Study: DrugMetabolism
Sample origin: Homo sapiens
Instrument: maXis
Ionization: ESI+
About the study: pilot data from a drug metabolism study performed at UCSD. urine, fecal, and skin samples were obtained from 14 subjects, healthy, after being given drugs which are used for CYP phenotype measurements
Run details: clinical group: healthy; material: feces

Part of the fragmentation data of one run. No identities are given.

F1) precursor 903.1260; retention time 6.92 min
903.120 100
900.662 17
900.155 13
261.153 13
901.179 12
679.369 10
899.625 8
337.085 8
215.092 8
282.193 8
360.251 8
567.533 7
900.588 7
675.753 7
848.990 7
215.061 6
559.985 6
895.324 6

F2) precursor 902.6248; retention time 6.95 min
902.617 100
447.291 11
157.107 10
763.424 10
389.247 9
160.991 8
497.392 8
341.026 8
81.021 7
337.101 7
435.036 7
149.058 6
117.085 6
900.622 6
356.074 6
524.957 6
332.215 6
669.141 6

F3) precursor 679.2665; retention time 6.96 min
365.134 100
337.106 37
366.139 20
338.108 4
87.022 3
525.848 2

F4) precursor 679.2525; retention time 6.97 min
365.137 100
337.106 55
366.143 28
338.109 13
367.141 5
337.154 5
625.373 3
176.999 2
413.825 2

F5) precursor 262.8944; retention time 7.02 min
261.130 100
232.860 3
253.904 3
116.971 3
238.869 3
128.960 3
101.066 3
210.884 2
243.888 2
230.853 2

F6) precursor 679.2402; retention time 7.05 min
365.134 100
337.105 42
366.140 30
338.109 9
339.105 2

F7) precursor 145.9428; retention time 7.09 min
121.964 100
123.961 57
131.959 18
133.959 12
130.065 8
117.958 7
103.955 6
116.944 5

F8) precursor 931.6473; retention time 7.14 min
931.646 100
929.656 12
232.119 10
409.734 10
369.264 9
249.076 8
293.136 7
563.381 7
285.047 7
911.614 7
280.013 6
365.051 6
549.019 6
390.244 6
619.026 6
795.543 6
907.974 6
366.135 6

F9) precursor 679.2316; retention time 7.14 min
365.137 100
337.103 56
366.139 23
338.104 12
367.143 4
111.049 3
339.106 2
663.460 2
338.068 2
611.996 2

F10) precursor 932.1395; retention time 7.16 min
932.145 100
929.181 18
890.032 9
87.039 8
929.690 8
930.052 7
737.508 6
928.650 6
339.106 6
912.248 6
235.159 6
622.040 6
174.896 5
175.133 5
233.174 5
633.118 5
698.061 5
738.037 5

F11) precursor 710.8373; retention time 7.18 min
365.134 100
366.132 27
117.087 12
87.041 11
195.148 11
447.290 10
177.119 9
320.244 8
166.127 7
108.080 7
311.055 7
185.113 7
302.699 7
234.178 7
678.917 7
217.104 6
303.938 6
312.920 6

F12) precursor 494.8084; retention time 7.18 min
489.801 100
381.800 42
471.798 28
336.806 23
318.789 18
487.808 17
379.809 12
426.806 10
352.815 9
489.878 9
379.782 9
469.813 9
434.275 8
194.871 8
442.499 8
223.112 8
410.770 8
490.822 7

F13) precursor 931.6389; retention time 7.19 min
931.640 100
929.678 22
233.177 11
228.062 9
929.162 9
244.165 9
331.211 9
526.407 9
485.219 8
422.237 8
848.475 8
587.560 8
912.635 8
928.241 8
574.679 7
705.100 7
771.033 7
845.987 7

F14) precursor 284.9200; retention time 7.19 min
261.894 100
279.909 50
233.898 49
220.869 28
238.874 21
251.914 19
263.888 19
215.888 18
262.896 17
281.907 16
245.879 16
243.882 15
230.873 14
210.883 12
133.086 11
280.908 10
240.880 9
167.106 8

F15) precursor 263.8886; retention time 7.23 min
262.132 100
234.901 14
255.899 12
235.897 11
209.879 10
203.128 9
150.958 9
192.870 9
120.950 8
251.898 8
216.882 8
245.081 8
118.960 7
152.072 7
219.177 7
261.129 7
250.897 7
261.901 7

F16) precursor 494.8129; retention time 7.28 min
489.811 100
381.798 46
426.802 35
490.807 24
415.809 19
363.794 15
444.814 15
487.807 15
408.783 14
471.791 14
336.804 12
343.820 12
399.814 11
424.802 11
453.776 9
493.207 9
318.790 9
427.796 8

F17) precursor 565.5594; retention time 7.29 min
565.565 100
282.281 66
327.340 34
299.306 27
310.308 25
309.323 23
337.105 16
281.294 12
268.878 11
311.309 11
327.010 11
500.017 10
541.032 10
136.085 9
149.089 9
300.304 8
426.809 7
489.089 7

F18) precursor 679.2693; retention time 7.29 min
365.137 100
337.107 45
366.142 21
338.108 13
339.103 3
677.450 3

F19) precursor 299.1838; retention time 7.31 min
299.182 100
155.144 10
199.168 10
234.196 9
251.916 7
186.011 7
231.859 7
258.164 7
138.064 7
279.227 7
260.880 6
218.980 6
232.878 6
253.902 6
174.065 5
293.934 5
282.282 5
239.104 5

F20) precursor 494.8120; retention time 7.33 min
489.803 100
336.803 28
318.799 24
426.791 21
426.829 19
354.812 17
381.807 16
471.790 16
424.807 15
316.796 14
180.882 14
284.808 13
487.816 12
319.795 12
493.231 11
226.893 10
278.800 10
308.807 10

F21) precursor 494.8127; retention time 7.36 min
489.807 100
381.798 22
336.809 15
382.806 15
318.792 13
307.803 13
469.806 12
471.797 10
284.812 10
379.806 10
490.802 10
493.241 9
426.801 9
487.808 7
285.805 7
453.787 7
325.801 7
190.869 6

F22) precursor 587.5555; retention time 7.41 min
587.549 100
585.447 31
586.047 14
558.018 10
174.985 6
351.247 5
241.028 5
382.693 4
436.912 4
210.988 4
364.995 4
393.975 4
160.963 4
292.905 4
530.990 4
545.121 4
352.928 4
584.061 4

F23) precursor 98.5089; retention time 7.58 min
86.999 100
96.006 52
88.001 30
97.005 15
90.947 11
86.017 11
88.946 6

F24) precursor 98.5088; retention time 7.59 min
87.000 100
96.007 94
90.943 27
77.995 7
84.998 6

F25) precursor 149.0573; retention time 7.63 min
149.058 100
105.028 18
116.967 9
90.893 5
129.015 5
84.957 5
131.907 5
74.969 4
129.951 4
88.947 4
95.948 4
134.068 4
130.950 3
143.970 3
